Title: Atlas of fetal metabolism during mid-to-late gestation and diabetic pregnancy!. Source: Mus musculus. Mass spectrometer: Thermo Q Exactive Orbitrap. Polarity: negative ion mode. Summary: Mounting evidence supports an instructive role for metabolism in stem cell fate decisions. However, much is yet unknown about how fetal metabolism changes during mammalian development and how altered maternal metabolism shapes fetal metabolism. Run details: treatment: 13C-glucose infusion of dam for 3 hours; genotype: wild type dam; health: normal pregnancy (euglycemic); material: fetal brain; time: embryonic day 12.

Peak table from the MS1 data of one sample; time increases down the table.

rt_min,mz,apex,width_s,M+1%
12.51,185.116,1.6e4,248,-
12.51,187.096,1.5e4,206,-
12.51,687.068,1.5e4,13,-
12.51,251.164,9.9e3,418,-
12.56,418.037,2.1e5,19,13
12.56,424.033,1.9e5,19,19
12.56,110.023,1.8e5,19,-
12.56,111.007,1.8e5,19,13
12.56,128.525,1.8e5,19,-
12.56,146.044,1.6e5,19,-
12.56,324.074,1.6e5,19,31
12.56,685.093,1.4e5,19,24
12.56,440.018,1.4e5,26,13
12.56,531.147,1.0e5,19,21
12.56,137.531,9.5e4,19,-
12.56,502.010,9.4e4,19,24
12.56,172.060,9.2e4,19,-
12.56,358.016,8.6e4,23,17
12.56,80.015,7.7e4,19,-
12.56,284.039,7.4e4,16,-
12.56,182.990,7.1e4,80,-
12.56,358.007,6.6e4,23,-
12.56,462.002,6.5e4,29,-
12.56,423.037,6.0e4,19,-
12.56,679.078,5.4e4,16,-
12.56,440.005,5.4e4,26,20
12.56,196.060,5.2e4,19,-
12.56,173.007,5.2e4,19,-
12.56,701.059,4.7e4,16,-
12.56,984.177,4.5e4,13,-
12.56,761.086,4.5e4,13,-
12.56,380.027,3.8e4,16,-
12.56,150.520,3.7e4,16,-
12.56,306.063,3.5e4,19,-
12.56,398.037,3.2e4,16,-
12.56,723.040,3.1e4,19,-
12.56,501.014,2.3e4,13,-
12.56,129.027,2.2e4,13,-
12.56,665.087,1.9e4,13,-
12.56,169.085,1.7e4,258,-
12.56,190.989,1.5e4,26,-
12.56,532.535,1.4e4,13,-
12.56,112.997,1.3e4,425,-
12.56,535.993,1.3e4,16,-
12.56,167.052,1.2e4,110,-
12.61,319.985,4.7e4,13,-
12.61,707.071,4.6e4,19,-
12.61,362.029,2.8e4,19,-
12.61,123.945,2.4e4,43,-
12.61,184.987,2.4e4,126,-
12.61,874.195,1.9e4,16,-
12.61,360.040,1.9e4,19,-
12.61,783.063,1.8e4,13,-
12.61,221.180,1.5e4,129,-
12.61,200.001,1.3e4,136,-
12.61,126.054,1.3e4,164,-
12.61,226.952,1.3e4,102,-
12.67,182.955,6.3e4,146,-
12.67,364.012,5.9e4,26,28
12.67,386.006,4.8e4,29,-
12.67,365.027,3.5e4,29,-
12.67,182.929,2.7e4,29,-
12.67,379.987,2.0e4,23,-
12.67,306.165,1.6e4,20,-
12.67,172.096,1.2e4,479,-
12.67,269.211,1.1e4,479,-
12.67,462.989,1.0e4,23,-
12.72,182.937,6.8e4,71,-
12.72,258.919,2.9e4,189,-
12.72,184.951,2.1e4,238,-
12.72,385.993,2.1e4,26,-
12.72,336.896,1.6e4,182,-
12.78,273.881,3.1e4,20,-
12.78,184.933,2.2e4,105,-
12.78,350.858,1.4e4,13,-
12.78,116.913,1.2e4,43,-
12.78,104.998,1.0e4,77,-
12.83,319.061,6.0e4,23,-
12.83,198.952,5.1e4,193,-
12.83,494.171,3.6e4,16,-
12.83,516.154,2.4e4,20,-
12.83,112.935,2.3e4,26,-
12.83,538.136,2.2e4,13,-
12.83,290.892,1.7e4,43,-
12.83,411.087,1.7e4,89,-
12.83,197.956,1.4e4,157,-
12.83,356.184,1.1e4,16,-
12.83,241.058,9.5e3,89,-
12.89,341.190,3.9e4,20,-
12.94,260.128,1.1e4,311,-
12.94,151.038,1.1e4,438,-
12.94,262.076,9.5e3,23,-
13.00,369.195,2.2e5,20,12
13.00,347.214,1.6e5,17,12
13.00,293.061,1.1e5,30,-
13.00,271.080,8.9e4,27,-
13.00,213.082,8.9e4,30,13
13.00,384.190,8.3e4,27,18
13.00,154.945,7.9e4,173,-
13.00,178.058,6.9e4,30,-
